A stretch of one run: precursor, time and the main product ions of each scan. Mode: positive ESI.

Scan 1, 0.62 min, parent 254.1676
70.068:17;
98.060:16;
112.085:10;
120.084:16;
155.074:11;
167.116:49;
194.133:37;
195.115:100;
196.120:21;
252.163:10

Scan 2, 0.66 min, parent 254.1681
97.073:9;
111.075:10;
122.096:8;
125.076:6;
155.074:7;
166.130:7;
167.119:17;
193.103:12;
195.112:100;
197.127:9

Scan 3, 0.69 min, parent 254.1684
83.038:7;
97.077:7;
98.059:11;
125.069:12;
136.074:6;
167.120:24;
176.117:8;
195.113:100;
196.115:28;
197.109:6

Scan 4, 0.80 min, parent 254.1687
94.068:6;
98.064:8;
124.112:4;
125.075:16;
126.080:4;
167.117:30;
168.116:6;
193.095:8;
195.115:100;
254.167:7

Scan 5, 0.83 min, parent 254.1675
84.064:7;
98.063:11;
99.069:7;
125.073:26;
126.084:7;
167.122:11;
168.117:11;
195.116:100;
196.117:12;
234.948:13

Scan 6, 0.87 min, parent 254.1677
98.060:37;
125.075:9;
144.092:7;
167.120:15;
168.124:9;
195.113:100;
197.136:6;
209.135:5;
234.957:8;
254.167:15

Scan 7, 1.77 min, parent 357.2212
86.096:14;
98.060:10;
115.087:15;
129.103:8;
130.050:21;
147.078:61;
183.148:13;
227.105:13;
244.132:100;
245.138:13

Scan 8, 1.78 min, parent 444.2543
140.073:23;
167.078:15;
173.127:15;
184.112:28;
186.093:16;
212.106:20;
213.083:28;
215.138:100;
230.114:95;
244.130:48

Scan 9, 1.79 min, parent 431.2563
70.065:6;
86.098:25;
171.079:7;
181.100:7;
187.143:9;
188.069:22;
199.110:17;
217.118:100;
218.124:20;
300.151:15

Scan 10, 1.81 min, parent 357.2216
70.067:12;
86.097:7;
101.068:9;
130.052:20;
147.077:50;
183.159:6;
209.098:8;
227.101:37;
244.129:100;
245.132:13

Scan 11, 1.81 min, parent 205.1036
117.060:30;
118.066:53;
119.067:22;
130.068:23;
142.065:38;
143.072:40;
144.081:65;
146.061:100;
159.095:23;
188.071:41

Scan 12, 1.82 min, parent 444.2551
70.064:16;
140.071:54;
184.108:41;
185.095:18;
202.116:15;
213.091:33;
215.139:100;
230.115:89;
231.119:15;
244.130:20

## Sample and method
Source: Pseudomonas aeruginosa
MS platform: microTOF LC
Sample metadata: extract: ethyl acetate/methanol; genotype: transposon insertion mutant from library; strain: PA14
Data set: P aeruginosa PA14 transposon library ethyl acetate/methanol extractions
